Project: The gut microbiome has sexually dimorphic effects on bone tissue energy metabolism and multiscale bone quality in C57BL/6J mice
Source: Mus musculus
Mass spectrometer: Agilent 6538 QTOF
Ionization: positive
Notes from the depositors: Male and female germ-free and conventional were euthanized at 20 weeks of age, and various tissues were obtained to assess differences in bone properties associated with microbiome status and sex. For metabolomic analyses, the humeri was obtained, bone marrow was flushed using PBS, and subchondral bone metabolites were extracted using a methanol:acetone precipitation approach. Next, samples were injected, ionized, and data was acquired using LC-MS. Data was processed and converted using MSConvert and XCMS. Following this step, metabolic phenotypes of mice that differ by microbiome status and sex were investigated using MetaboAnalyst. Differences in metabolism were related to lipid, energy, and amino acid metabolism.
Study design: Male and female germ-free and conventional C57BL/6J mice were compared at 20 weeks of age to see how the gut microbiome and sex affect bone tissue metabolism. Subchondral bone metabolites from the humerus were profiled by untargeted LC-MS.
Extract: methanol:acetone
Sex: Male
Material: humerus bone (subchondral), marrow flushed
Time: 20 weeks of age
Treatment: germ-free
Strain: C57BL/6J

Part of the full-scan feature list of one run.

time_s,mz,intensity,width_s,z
292,138.101,1.3e5,102,-
292,406.214,3.9e4,10,2
292,805.411,8.9e3,8,-
292,784.476,8.4e3,8,-
292,124.214,7.0e3,7,-
293,789.433,2.6e4,8,1
293,812.513,9.1e3,11,1
293,414.202,6.6e3,8,1
295,124.086,1.6e6,31,1
295,164.024,1.9e4,14,-
295,214.003,9.9e3,25,-
297,166.128,9.9e3,49,-
297,124.229,6.6e3,95,-
300,139.104,1.1e4,82,-
300,124.241,6.4e3,22,-
308,428.227,4.1e4,8,2
308,833.464,1.9e4,8,1
308,150.012,9.5e3,20,-
308,436.209,6.5e3,8,-
308,828.502,6.4e3,8,1
308,849.434,6.2e3,8,1
310,160.031,2.2e4,11,-
310,116.069,1.9e4,11,-
322,450.237,3.7e4,8,2
322,877.487,1.1e4,8,1
322,256.818,7.3e3,75,-
322,254.821,6.1e3,82,-
323,158.114,4.6e4,11,1
326,144.099,5.1e4,12,1
329,191.038,1.4e4,23,-
333,118.082,3.8e5,12,1
333,140.066,4.4e4,12,1
333,156.039,1.5e4,14,-
333,466.318,8.3e3,8,1
336,438.289,1.8e4,11,1
336,460.270,6.4e3,16,-
337,472.247,3.5e4,8,2
337,526.282,1.2e4,14,1
337,502.284,1.1e4,12,1
337,921.510,7.2e3,8,1
340,166.128,6.8e3,31,-
341,480.300,6.7e3,11,1
341,504.297,6.4e3,12,-
344,482.314,1.8e4,12,1
345,454.283,8.2e3,12,1
346,909.534,9.0e3,15,1
346,627.526,8.5e3,16,1
351,494.264,3.5e4,8,2
351,449.146,8.4e3,14,1
351,491.786,6.8e3,7,2
352,471.122,7.6e3,14,-
356,854.557,8.3e3,10,1
359,834.589,3.7e4,7,1
359,856.572,1.0e4,8,1
359,852.538,6.0e3,8,-
360,830.555,3.2e4,8,1
360,832.571,2.9e4,8,1
360,818.591,7.5e3,7,1
361,806.556,1.6e5,8,1
361,810.591,4.4e4,8,1
361,828.542,4.1e4,7,1
361,794.600,2.4e4,10,1
361,792.582,1.4e4,8,1
361,886.498,6.6e3,8,-
363,782.559,1.3e5,10,1
363,804.542,3.9e4,8,1
363,478.320,2.0e4,14,1
364,516.277,4.8e4,8,2
364,768.583,2.8e4,8,1
364,513.799,7.9e3,7,-
365,784.574,5.2e4,8,1
365,786.592,4.3e4,8,1
365,120.907,8.4e3,116,-
365,504.336,6.1e3,12,-
367,772.609,7.3e3,7,-
368,758.560,1.1e5,7,1
368,760.572,1.0e5,7,1
368,781.547,1.5e4,10,-
368,770.590,1.1e4,11,-
370,732.542,3.1e4,8,1
370,744.582,2.7e4,7,-
370,746.596,2.2e4,8,-
370,756.540,9.2e3,10,1
370,754.523,8.4e3,8,-
370,766.560,7.0e3,12,-
371,734.557,2.0e4,8,-
371,718.565,6.7e3,7,-
372,720.580,6.1e3,7,-
375,135.923,1.5e4,97,-
378,133.928,2.2e4,94,-
378,538.794,1.9e4,10,2
378,111.940,1.1e4,42,-
378,535.811,7.2e3,5,-
380,107.965,1.0e4,89,-
382,124.086,7.2e5,76,-
386,126.961,1.4e4,132,-
386,102.951,9.8e3,113,-
387,147.087,6.4e3,283,-
389,124.963,3.1e4,116,-
390,100.953,5.9e4,127,-
390,560.300,3.2e4,7,2
390,557.825,6.8e3,8,2
402,582.319,2.0e4,8,2
402,725.546,6.2e3,7,1
404,703.569,1.8e4,10,1
404,111.940,1.2e4,68,-
405,137.962,8.2e3,199,-
409,131.927,2.5e4,109,-
412,110.005,6.8e3,61,-
415,568.330,2.0e4,11,1
415,590.311,9.1e3,11,-
416,604.326,1.5e4,8,2
416,118.907,1.0e4,116,-
417,524.361,8.9e4,7,1
417,546.344,3.5e4,7,-
419,522.348,2.1e4,8,1
419,544.330,1.2e4,14,1
419,281.658,7.5e3,7,-
421,496.331,1.7e5,7,1
421,518.318,5.5e4,5,1
421,104.104,5.3e4,15,-
421,312.021,1.1e4,11,-
421,115.960,7.0e3,91,-
423,138.097,3.7e4,12,-
423,267.642,1.6e4,7,2
425,510.383,1.2e4,7,-
427,508.366,3.1e4,7,1
427,530.351,7.7e3,5,-
427,273.661,6.4e3,7,-
428,626.342,1.2e4,8,1
430,482.353,6.0e4,7,1
430,504.336,1.4e4,7,1
431,260.656,1.5e4,7,-
432,114.955,9.8e3,112,-
435,138.101,3.3e4,26,-
440,138.097,3.1e4,30,-
440,648.352,7.9e3,10,2
442,111.943,7.9e3,10,-
447,141.953,6.5e3,112,-
449,214.915,1.7e4,83,-
450,204.884,6.8e3,94,-
459,138.101,2.9e4,41,-
459,123.962,7.1e3,204,-
459,162.916,7.0e3,97,-
459,115.975,7.0e3,184,-
462,188.914,2.2e4,93,-
462,231.905,7.0e3,97,-
464,230.884,1.4e4,108,-
465,115.956,6.8e3,11,-
466,101.948,7.7e4,379,-
466,110.067,7.3e3,68,-
466,107.947,6.6e3,218,-
469,114.914,8.3e3,89,-
470,143.995,6.1e3,98,-
483,111.940,7.7e3,31,-
487,122.961,8.5e4,266,-
492,141.957,6.2e3,15,-
500,113.961,1.5e4,214,-
503,112.954,9.8e3,222,-
504,109.940,8.9e4,266,1
504,138.101,2.6e4,46,-
518,120.964,6.2e3,26,-
522,137.106,6.2e3,128,-
533,120.964,6.3e3,22,-
536,108.957,6.5e3,172,-
589,138.101,2.0e4,40,-
600,138.097,1.7e4,7,-
604,136.927,1.1e4,429,-
617,138.101,1.5e4,11,-
617,118.919,1.2e4,338,-
630,138.097,1.7e4,10,-
638,138.101,1.4e4,14,-
652,138.097,1.5e4,30,-
664,156.887,9.2e3,272,-
709,138.101,1.3e4,61,-
714,138.097,1.1e4,33,-
755,138.101,1.1e4,64,-
827,138.101,8.4e3,31,-
837,138.097,7.6e3,27,-
861,138.101,7.9e3,56,-
1044,106.001,7.0e4,443,-
1055,113.006,1.1e4,277,-
1097,110.941,6.0e3,183,-
1105,131.927,8.1e3,203,-
1107,109.940,1.1e5,226,-
1115,194.932,1.1e4,373,-
1116,120.964,7.6e3,29,-
1119,107.947,8.3e3,138,-
1124,122.961,1.1e5,230,-
1124,115.956,9.3e3,212,-
1126,181.981,6.7e3,238,-
1128,113.961,1.7e4,221,-
1130,131.999,2.3e4,291,-
1136,140.956,9.5e3,249,-
1136,123.962,8.1e3,202,-
1141,112.954,1.4e4,208,-
1143,120.964,7.8e3,16,-
1146,136.996,6.1e3,214,-
1151,141.953,1.0e4,99,-
1153,122.946,6.3e3,181,-
